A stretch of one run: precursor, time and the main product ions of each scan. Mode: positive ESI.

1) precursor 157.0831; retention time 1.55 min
110.1032|11% 112.1162|9%
129.0659|4% 153.0020|13%
157.0828|100%

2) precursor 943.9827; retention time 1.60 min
295.9426|8% 380.8389|6%
392.9866|7% 403.0002|6%
428.4158|2% 456.0529|5%
472.9854|6% 481.0479|3%
494.1331|10% 545.9545|5%
617.8748|2% 621.9508|6%
639.3160|4% 642.8857|4%
647.2371|6% 747.9520|7%
784.4088|3% 892.6485|6%
901.9968|3% 943.9764|100%

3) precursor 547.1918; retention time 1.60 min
198.0817|3% 231.0710|4%
233.0370|4% 233.0782|11%
337.0478|7% 337.1050|100%
337.2915|3% 338.1130|21%

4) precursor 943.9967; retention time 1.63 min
407.0571|5% 426.9780|5%
433.8524|9% 442.4700|7%
478.9733|7% 485.4090|3%
497.9153|2% 512.0878|3%
543.9637|2% 643.9868|4%
657.1172|5% 677.1231|4%
680.4133|2% 699.2049|5%
792.9477|5% 793.3755|3%
815.1303|3% 854.1589|3%
911.8341|4% 943.9973|100%

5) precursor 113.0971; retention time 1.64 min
113.0972|100%

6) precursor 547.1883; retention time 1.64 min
233.0839|17% 337.1064|100%
338.1093|19%

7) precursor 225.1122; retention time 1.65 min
123.0825|63% 127.1102|94%
141.9704|100% 199.0090|86%
202.9416|94%

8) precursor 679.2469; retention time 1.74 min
337.1004|46% 338.1067|9%
365.1337|100% 366.1402|27%
367.1478|4%

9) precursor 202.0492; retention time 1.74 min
97.0985|4% 159.1388|28%
185.1080|33% 202.0462|100%

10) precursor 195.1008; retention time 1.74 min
82.9605|13% 177.0931|8%
195.1023|100%

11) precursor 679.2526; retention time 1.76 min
243.0994|4% 337.0401|5%
337.1032|59% 338.1058|11%
365.1364|100% 366.1457|20%
367.1369|4%

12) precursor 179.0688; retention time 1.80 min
138.0648|50% 150.0163|48%
151.1503|57% 171.0378|45%
179.0714|100%

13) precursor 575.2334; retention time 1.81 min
233.0787|17% 261.1112|39%
262.0994|14% 262.1300|5%
263.1143|4% 278.0226|6%
337.0243|13% 337.1016|100%
338.1080|59% 339.1124|7%
364.1229|4% 365.1304|84%
366.1445|25% 375.1429|5%
400.0864|7% 435.0823|4%
506.0841|4% 513.1907|6%
531.2661|8% 554.6479|5%
557.6398|5% 573.1107|6%

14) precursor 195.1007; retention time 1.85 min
97.0679|100% 99.0809|67%

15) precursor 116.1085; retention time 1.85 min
115.0783|6% 116.0558|21%
116.1087|100%

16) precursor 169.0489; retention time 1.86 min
95.0871|20% 109.0224|21%
110.1101|20% 141.0560|23%
169.0457|100%

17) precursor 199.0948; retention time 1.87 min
105.0214|8% 134.0931|9%
140.0418|8% 158.9663|7%
181.0434|7% 181.0899|7%
183.1273|5% 199.0936|100%

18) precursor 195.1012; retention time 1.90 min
99.0783|17% 105.0148|12%
195.1019|100%

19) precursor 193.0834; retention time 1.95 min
97.0565|8% 141.0895|9%
163.0421|8% 166.8502|2%
174.1402|7% 193.0861|100%

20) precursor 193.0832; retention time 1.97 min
149.0971|14% 164.0739|25%
169.0620|26% 177.0837|38%
184.0418|18% 193.0867|100%

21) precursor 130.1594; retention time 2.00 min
113.0654|15% 130.1577|100%

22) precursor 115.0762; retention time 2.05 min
115.0555|36% 115.0765|100%

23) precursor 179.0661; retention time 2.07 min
178.0909|28% 178.1370|25%
178.9854|19% 179.0721|100%
179.1026|29%

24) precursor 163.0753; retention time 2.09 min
105.0365|30% 163.0770|100%

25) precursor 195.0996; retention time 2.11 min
90.4180|26% 135.6690|26%
152.1256|100%

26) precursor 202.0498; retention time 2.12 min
99.0425|17% 165.0947|18%
184.1049|4% 185.1090|11%
187.0975|14% 202.0489|100%

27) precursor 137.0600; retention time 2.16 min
137.0599|100% 137.0942|39%

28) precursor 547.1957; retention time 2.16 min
223.0700|3% 233.0779|15%
261.1136|5% 319.0947|3%
337.1060|100% 338.1049|22%

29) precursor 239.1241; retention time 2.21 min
81.0562|18% 105.0247|49%
111.0151|15% 123.0341|20%
125.0659|16% 163.0724|100%
164.0265|15% 164.0750|29%
184.1924|4% 190.0072|9%
222.1296|20% 234.0632|11%

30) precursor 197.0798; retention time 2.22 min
95.0468|7% 97.0663|4%
105.0266|4% 108.0051|5%
109.0652|5% 125.0428|5%
125.0624|8% 139.0762|4%
151.0415|31% 151.0785|5%
152.0445|11% 152.8125|4%
153.0438|4% 163.0788|4%
163.1167|7% 168.1084|4%
179.0401|4% 179.0669|16%
181.0841|10% 181.1254|4%
182.0609|5% 197.0763|100%

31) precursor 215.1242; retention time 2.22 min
95.0051|13% 109.1017|15%
135.8826|16% 142.0597|12%
155.0904|12% 175.0698|15%
181.0824|35% 187.9329|4%
198.1209|17% 198.1450|18%
199.0975|100% 200.1028|16%
215.1223|72%

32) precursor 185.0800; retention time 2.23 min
110.0417|9% 112.1120|11%
123.0876|14% 139.0330|7%
153.0334|7% 153.0563|36%
154.0576|7% 156.1145|12%
167.1142|19% 167.1602|4%
169.0906|13% 181.0514|9%
181.1296|11% 185.0799|100%

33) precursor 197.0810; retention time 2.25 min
93.0563|18% 105.0297|18%
124.9935|4% 125.0531|21%
126.8367|5% 139.8837|5%
151.0038|10% 151.0372|39%
155.1007|11% 161.0877|11%
179.0716|44% 180.0789|16%
181.0728|27% 181.1104|9%
181.1330|16% 182.0578|12%
185.0547|10% 197.0844|100%

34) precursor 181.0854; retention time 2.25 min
95.0415|14% 135.0871|20%
159.9743|30% 163.0780|25%
166.0489|15% 181.0890|100%

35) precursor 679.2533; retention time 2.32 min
337.1047|61% 338.0410|4%
338.1030|13% 365.1343|100%
366.0876|7% 366.1388|27%
367.0952|5% 367.1535|5%

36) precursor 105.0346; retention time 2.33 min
104.0625|17% 105.0316|100%
105.0714|47%

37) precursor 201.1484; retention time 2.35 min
83.0477|25% 93.0742|38%
97.0565|25% 111.0811|17%
128.0626|24% 153.0977|26%
153.1207|27% 176.9760|10%
177.9515|31% 181.0576|32%
182.1345|22% 183.1357|100%
184.1304|19% 184.1755|17%
185.1230|50% 201.1516|66%

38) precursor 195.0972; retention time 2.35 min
154.9727|100% 171.0344|49%
172.0652|17% 179.0821|95%
179.1070|55% 180.0695|77%

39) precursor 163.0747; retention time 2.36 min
99.0783|7% 104.9861|3%
105.0356|17% 163.0778|100%

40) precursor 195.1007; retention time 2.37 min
168.0839|15% 176.0538|17%
178.0599|13% 179.0655|18%
195.0984|100%

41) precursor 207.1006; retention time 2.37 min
105.0318|100% 151.1065|19%
156.1268|37%

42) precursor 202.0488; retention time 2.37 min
94.0458|9% 109.0956|14%
121.0946|15% 165.1197|11%
167.1016|24% 183.1030|30%
183.1301|27% 184.1140|8%
184.1502|11% 185.1041|13%
202.0487|100%

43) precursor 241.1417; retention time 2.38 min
109.1074|5% 135.0737|4%
143.0681|5% 149.0222|3%
163.0830|2% 171.0916|3%
179.1294|2% 183.0930|3%
183.1628|3% 189.0842|5%
189.1147|4% 200.1898|3%
201.0414|4% 207.1410|4%
212.0118|2% 223.1254|5%
241.1442|100%

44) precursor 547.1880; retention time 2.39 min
233.0764|13% 337.0281|4%
337.1045|100% 338.1051|14%
365.1356|5% 508.9639|3%

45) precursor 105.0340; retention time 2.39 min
104.0719|30% 105.0362|100%
105.0669|62%

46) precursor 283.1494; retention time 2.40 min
93.0564|11% 95.0907|11%
99.0498|9% 107.0876|10%
111.0863|16% 137.1313|9%
139.1461|9% 181.1347|9%
195.1735|10% 199.1418|9%
204.0625|8% 209.1834|10%
224.1995|11% 238.0811|9%
241.2321|9% 247.2487|11%
249.1578|11% 265.1610|10%
281.1137|19% 281.1466|14%
281.2517|11% 283.1532|100%

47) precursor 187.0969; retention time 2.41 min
105.0734|20% 109.0656|6%
121.0026|4% 123.0818|60%
124.0836|21% 141.0975|19%
151.0599|24% 163.0562|17%
168.1427|19% 169.0560|29%
169.0847|42% 169.1216|18%
177.9858|21% 187.0934|100%

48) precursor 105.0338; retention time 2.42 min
104.9883|13% 105.0335|100%
105.0733|34%

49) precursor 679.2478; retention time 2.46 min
337.0358|3% 337.1017|60%
338.1085|16% 339.1108|3%
365.0723|5% 365.1349|100%
366.0732|4% 366.1384|16%

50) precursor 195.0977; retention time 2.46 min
105.0244|9% 113.9543|7%
135.0411|8% 137.0667|8%
154.0866|11% 160.9906|10%
170.9766|10% 176.1143|9%
178.1369|5% 179.1138|10%
189.0427|3% 190.9941|10%
192.0492|13% 195.0967|100%

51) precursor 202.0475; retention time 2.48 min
84.9623|25% 114.0296|39%
141.9587|13% 164.9370|17%
167.1099|5% 202.0464|100%

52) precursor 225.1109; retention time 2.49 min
99.0237|2% 105.0249|6%
123.1128|9% 143.1124|2%
154.0207|5% 159.0804|5%
167.1027|5% 167.1453|7%
195.0581|6% 201.0339|3%
207.1292|15% 208.1192|6%
225.1113|100%

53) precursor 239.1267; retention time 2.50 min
105.0283|11% 116.0839|7%
117.0925|7% 133.0579|5%
150.0940|7% 156.9926|5%
163.0775|50% 164.0790|5%
168.1005|5% 176.1106|4%
179.0627|4% 181.1277|7%
198.0498|5% 203.1055|6%
205.1254|9% 208.1181|6%
211.1117|6% 221.0989|8%
221.1266|7% 222.0706|4%
223.1503|7% 239.1246|100%

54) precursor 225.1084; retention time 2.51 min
97.0383|13% 99.0462|14%
106.0396|14% 109.9418|6%
113.0578|11% 122.0474|7%
124.9748|14% 137.0993|16%
139.0409|16% 143.1058|18%
165.0919|37% 166.0975|10%
179.0923|24% 179.1548|10%
183.0620|10% 197.0733|14%
207.0917|10% 207.1472|14%
208.1327|18% 209.0676|8%
209.1570|17% 225.1081|100%

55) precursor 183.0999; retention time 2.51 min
83.9292|14% 93.0749|16%
95.0499|13% 99.0846|19%
113.9652|13% 123.0900|5%
130.9683|11% 137.1180|16%
149.0832|21% 149.1032|22%
159.9675|31% 162.0565|20%
165.0753|19% 165.1320|12%
168.0003|4% 176.9768|3%
177.9859|9% 183.0965|100%

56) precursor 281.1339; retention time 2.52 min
93.0574|10% 111.1173|8%
121.0973|7% 135.0661|8%
135.1229|8% 151.0486|8%
165.0853|7% 166.1722|8%
175.9843|7% 205.1059|7%
221.0531|10% 245.2102|8%
247.2482|8% 256.0724|7%
265.1241|24% 265.1463|14%
265.2368|8% 276.1437|7%
279.0561|7% 279.0963|7%
279.2013|8% 281.1326|100%

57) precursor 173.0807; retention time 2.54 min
85.0621|22% 109.1068|18%
113.0343|29% 113.0588|75%
113.0961|27% 118.9468|26%
127.1164|26% 132.0054|31%
150.0206|19% 173.0831|100%

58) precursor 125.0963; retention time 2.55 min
107.0719|13% 107.0861|30%
108.0857|7% 125.0977|100%

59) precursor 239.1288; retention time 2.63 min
93.0669|12% 105.0368|26%
111.0791|14% 117.0951|11%
139.0352|18% 163.0504|14%
163.0758|100% 164.0810|10%
165.1255|11% 173.0147|12%
183.0778|13% 184.0857|16%
192.9897|8% 195.1425|11%
199.0987|27% 203.1031|19%
205.0752|14% 220.0942|7%
221.0924|11% 222.1707|10%

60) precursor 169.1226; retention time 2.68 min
81.0758|45% 93.0586|26%
95.0487|47% 101.0182|34%
109.0629|26% 113.0630|32%
121.1033|35% 123.1227|41%
127.9481|41% 133.0133|28%
141.0397|23% 150.1061|33%
151.0737|44% 151.1200|100%
152.1084|58%

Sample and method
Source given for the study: environmental samples
MS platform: maXis
Method: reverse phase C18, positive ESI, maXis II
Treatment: cadaver decomposition
Setting: temperate forest facility
Material: soil swab near human cadaver
Study: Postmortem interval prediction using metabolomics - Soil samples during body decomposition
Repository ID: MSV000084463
